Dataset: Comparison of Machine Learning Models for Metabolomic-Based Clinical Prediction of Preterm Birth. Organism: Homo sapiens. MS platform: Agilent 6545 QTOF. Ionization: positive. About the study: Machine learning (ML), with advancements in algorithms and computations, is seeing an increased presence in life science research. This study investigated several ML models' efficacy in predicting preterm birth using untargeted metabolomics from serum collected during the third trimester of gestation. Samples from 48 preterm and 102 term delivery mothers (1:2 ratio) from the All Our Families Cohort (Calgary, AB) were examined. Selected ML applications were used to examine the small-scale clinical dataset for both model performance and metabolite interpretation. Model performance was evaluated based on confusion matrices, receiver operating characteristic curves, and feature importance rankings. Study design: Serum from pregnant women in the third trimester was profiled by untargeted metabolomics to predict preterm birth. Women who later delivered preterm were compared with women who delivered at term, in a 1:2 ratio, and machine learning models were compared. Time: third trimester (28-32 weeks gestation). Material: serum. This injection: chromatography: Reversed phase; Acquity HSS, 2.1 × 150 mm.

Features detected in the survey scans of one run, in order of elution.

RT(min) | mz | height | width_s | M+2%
4.11 | 113.023 | 5.0e2 | 4 | -
4.11 | 189.013 | 4.7e2 | 3 | -
4.12 | 289.125 | 2.8e3 | 3 | -
4.12 | 612.334 | 8.1e2 | 15 | -
4.12 | 335.658 | 6.2e2 | 6 | -
4.12 | 442.240 | 5.2e2 | 22 | -
4.12 | 127.039 | 5.0e2 | 3 | -
4.13 | 594.324 | 2.1e3 | 14 | -
4.13 | 441.245 | 1.6e3 | 6 | -
4.13 | 255.083 | 1.4e3 | 4 | -
4.13 | 243.083 | 7.8e2 | 3 | -
4.13 | 177.050 | 4.5e2 | 4 | -
4.14 | 264.124 | 1.0e3 | 4 | -
4.14 | 316.685 | 5.9e2 | 5 | -
4.14 | 227.125 | 4.9e2 | 6 | -
4.14 | 499.252 | 4.9e2 | 6 | -
4.15 | 251.124 | 1.9e3 | 3 | -
4.15 | 202.084 | 1.5e3 | 3 | -
4.15 | 186.068 | 7.4e2 | 3 | -
4.15 | 472.240 | 6.7e2 | 3 | -
4.15 | 307.162 | 5.8e2 | 8 | -
4.15 | 371.226 | 5.3e2 | 4 | -
4.15 | 129.090 | 4.7e2 | 4 | -
4.15 | 203.138 | 1.2e3 | 2 | -
4.15 | 141.091 | 6.1e2 | 5 | -
4.16 | 205.086 | 5.5e2 | 5 | -
4.16 | 261.128 | 4.6e2 | 5 | -
4.16 | 163.073 | 1.8e3 | 3 | -
4.16 | 201.109 | 9.7e2 | 4 | -
4.16 | 95.049 | 4.7e2 | 3 | -
4.17 | 263.138 | 7.5e2 | 4 | -
4.17 | 237.157 | 5.3e2 | 4 | -
4.18 | 753.449 | 1.7e3 | 2 | -
4.18 | 509.272 | 8.3e2 | 20 | -
4.18 | 221.128 | 6.9e2 | 3 | -
4.18 | 185.079 | 1.7e3 | 3 | -
4.18 | 202.596 | 6.6e2 | 4 | -
4.18 | 305.146 | 5.9e2 | 3 | -
4.18 | 766.418 | 4.7e2 | 22 | -
4.19 | 202.047 | 1.5e3 | 3 | -
4.19 | 213.073 | 1.4e3 | 3 | -
4.19 | 125.059 | 5.5e2 | 5 | -
4.19 | 152.036 | 5.1e2 | 4 | -
4.19 | 155.012 | 4.8e2 | 4 | -
4.19 | 237.072 | 4.7e2 | 11 | -
4.19 | 180.065 | 2.1e3 | 3 | -
4.19 | 263.052 | 1.8e3 | 3 | -
4.19 | 224.029 | 8.4e2 | 3 | -
4.19 | 114.128 | 5.6e2 | 3 | -
4.19 | 769.434 | 4.7e2 | 14 | -
4.20 | 626.350 | 3.2e3 | 19 | -
4.20 | 811.455 | 2.4e3 | 13 | -
4.20 | 160.133 | 1.5e3 | 3 | -
4.20 | 333.149 | 1.4e3 | 4 | -
4.20 | 207.099 | 9.0e2 | 6 | -
4.20 | 778.445 | 6.3e2 | 15 | -
4.20 | 165.052 | 7.8e2 | 3 | -
4.20 | 654.359 | 5.7e2 | 2 | -
4.21 | 291.167 | 1.0e3 | 7 | -
4.21 | 345.177 | 6.7e2 | 3 | -
4.21 | 714.402 | 5.3e2 | 19 | -
4.21 | 812.458 | 8.9e2 | 14 | -
4.22 | 197.115 | 9.4e2 | 5 | -
4.22 | 227.149 | 6.8e2 | 3 | -
4.22 | 407.187 | 1.3e3 | 3 | -
4.22 | 193.143 | 1.2e3 | 5 | -
4.22 | 392.200 | 4.7e2 | 13 | -
4.23 | 222.148 | 6.8e2 | 3 | -
4.24 | 362.240 | 2.9e3 | 3 | -
4.24 | 610.319 | 6.8e2 | 6 | -
4.25 | 287.143 | 5.8e2 | 6 | -
4.25 | 217.097 | 1.1e3 | 3 | -
4.25 | 513.302 | 9.6e2 | 3 | -
4.25 | 654.371 | 6.7e2 | 16 | -
4.25 | 123.080 | 6.6e2 | 7 | -
4.25 | 727.436 | 6.4e2 | 14 | -
4.26 | 116.049 | 2.9e3 | 6 | -
4.26 | 364.221 | 1.3e3 | 15 | -
4.26 | 116.106 | 6.1e2 | 5 | -
4.26 | 294.085 | 5.7e2 | 6 | -
4.26 | 635.351 | 1.2e3 | 8 | -
4.26 | 207.063 | 1.1e3 | 6 | -
4.26 | 555.313 | 7.2e2 | 20 | -
4.26 | 239.051 | 5.7e2 | 3 | -
4.26 | 383.197 | 4.7e2 | 12 | -
4.27 | 705.392 | 1.8e3 | 13 | -
4.27 | 668.362 | 6.6e2 | 19 | -
4.27 | 253.140 | 5.8e2 | 4 | -
4.27 | 391.191 | 5.1e2 | 13 | -
4.27 | 175.073 | 8.8e2 | 3 | -
4.27 | 504.778 | 5.4e2 | 15 | -
4.27 | 361.152 | 4.6e2 | 5 | -
4.28 | 950.517 | 5.3e2 | 18 | -
4.29 | 223.144 | 1.9e3 | 4 | -
4.29 | 245.135 | 3.0e3 | 3 | -
4.29 | 208.094 | 1.8e3 | 3 | -
4.30 | 670.376 | 1.8e3 | 17 | -
4.30 | 177.052 | 1.4e3 | 4 | -
4.30 | 723.402 | 7.1e2 | 17 | -
4.30 | 513.268 | 5.5e2 | 11 | -
